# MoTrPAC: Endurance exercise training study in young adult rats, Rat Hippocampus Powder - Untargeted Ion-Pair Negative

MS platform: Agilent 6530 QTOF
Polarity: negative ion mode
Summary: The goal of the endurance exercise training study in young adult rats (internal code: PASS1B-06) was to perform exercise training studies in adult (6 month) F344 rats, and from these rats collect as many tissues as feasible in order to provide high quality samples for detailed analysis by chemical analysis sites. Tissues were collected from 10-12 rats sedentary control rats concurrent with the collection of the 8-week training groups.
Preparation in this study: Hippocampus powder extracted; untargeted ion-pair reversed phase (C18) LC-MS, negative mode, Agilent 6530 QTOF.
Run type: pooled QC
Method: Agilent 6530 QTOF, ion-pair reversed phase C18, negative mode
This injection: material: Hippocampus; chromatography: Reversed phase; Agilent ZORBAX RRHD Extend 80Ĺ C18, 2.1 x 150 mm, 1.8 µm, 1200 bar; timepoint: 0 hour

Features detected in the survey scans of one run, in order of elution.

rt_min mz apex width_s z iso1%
12.86 663.022 1.3e3 9 - -
12.86 474.237 1.1e3 5 - -
12.86 425.338 1.0e3 9 - -
12.88 631.024 1.1e3 20 - -
12.88 737.041 1.0e3 6 - -
12.89 143.992 1.2e3 5 - -
12.89 795.038 1.1e3 6 - -
12.89 773.050 1.0e3 13 - -
12.91 469.029 1.6e3 26 - -
12.91 743.044 1.5e3 15 - -
12.91 681.039 1.3e3 11 - -
12.91 725.022 1.2e3 9 - -
12.91 765.034 1.2e3 10 - -
12.92 63.993 1.1e3 11 - -
12.94 401.339 1.4e3 7 - -
12.94 675.024 1.4e3 28 - -
12.94 685.048 1.2e3 7 - -
12.94 617.039 1.2e3 6 - -
12.94 723.030 1.1e3 7 - -
12.94 751.037 1.0e3 7 - -
12.96 635.036 1.2e3 6 - -
12.96 643.027 1.1e3 19 - -
12.96 701.027 1.0e3 28 - -
12.97 428.277 1.3e3 13 - -
12.97 763.045 9.7e2 9 - -
12.99 559.033 1.1e3 23 - -
13.01 558.328 2.9e3 6 1 32
13.01 609.034 1.5e3 24 - -
13.01 673.029 1.3e3 8 - -
13.01 573.028 1.1e3 7 - -
13.01 699.042 1.0e3 24 - -
13.02 555.355 1.8e3 5 - -
13.02 639.033 1.5e3 17 - -
13.02 619.042 1.3e3 12 - -
13.02 827.041 1.1e3 18 - -
13.06 899.040 1.2e3 20 - -
13.06 811.033 1.0e3 8 - -
13.07 771.036 1.6e3 16 - -
13.07 889.042 1.1e3 6 - -
13.09 603.035 1.4e3 15 - -
13.09 567.025 1.2e3 5 - -
13.09 251.096 1.1e3 6 - -
13.09 555.015 1.1e3 4 - -
13.09 897.037 1.0e3 13 - -
13.11 799.041 1.6e3 21 - -
13.11 537.020 1.3e3 12 - -
13.11 853.035 1.2e3 6 - -
13.11 727.044 1.2e3 12 - -
13.11 718.047 1.2e3 6 - -
13.11 817.042 1.1e3 16 - -
13.12 551.031 1.9e3 38 - -
13.12 729.038 1.8e3 12 - -
13.12 545.020 1.3e3 6 - -
13.12 835.040 1.3e3 7 - -
13.12 621.044 1.3e3 19 - -
13.12 537.025 1.1e3 12 - -
13.12 712.054 1.1e3 11 - -
13.14 675.034 1.9e3 18 - -
13.14 873.040 1.5e3 5 - -
13.14 625.036 1.5e3 8 - -
13.14 605.033 1.3e3 29 - -
13.14 694.031 1.0e3 11 - -
13.16 293.177 2.9e3 6 - -
13.16 375.179 2.3e3 6 - -
13.16 739.051 1.8e3 8 - -
13.16 747.044 1.8e3 18 - -
13.16 663.038 1.8e3 11 - -
13.16 583.034 1.5e3 24 - -
13.16 827.029 1.5e3 7 - -
13.16 681.020 1.5e3 22 - -
13.16 823.043 1.5e3 12 - -
13.16 460.158 1.5e3 4 - -
13.16 565.027 1.3e3 24 - -
13.16 639.043 1.3e3 10 - -
13.16 527.023 1.0e3 16 - -
13.16 951.034 1.0e3 4 - -
13.17 356.172 3.2e3 7 1 27
13.17 378.154 3.0e3 6 - -
13.17 749.040 1.8e3 12 - -
13.17 725.045 1.8e3 12 1 49
13.17 767.044 1.8e3 18 - -
13.17 595.035 1.7e3 13 - -
13.17 587.024 1.6e3 28 - -
13.17 711.037 1.6e3 30 - -
13.17 855.046 1.5e3 21 - -
13.17 681.035 1.5e3 9 - -
13.17 831.056 1.5e3 15 - -
13.17 751.048 1.4e3 10 - -
13.17 591.024 1.4e3 11 - -
13.17 653.033 1.3e3 19 - -
13.17 623.043 1.3e3 11 - -
13.17 839.044 1.2e3 20 - -
13.17 895.043 1.0e3 13 - -
13.17 549.031 1.0e3 14 - -
13.17 933.044 1.0e3 13 - -
13.17 672.032 9.9e2 8 - -
13.17 584.040 9.8e2 10 - -
13.19 761.042 1.8e3 19 - -
13.19 645.024 1.8e3 17 - -
13.19 877.043 1.6e3 21 - -
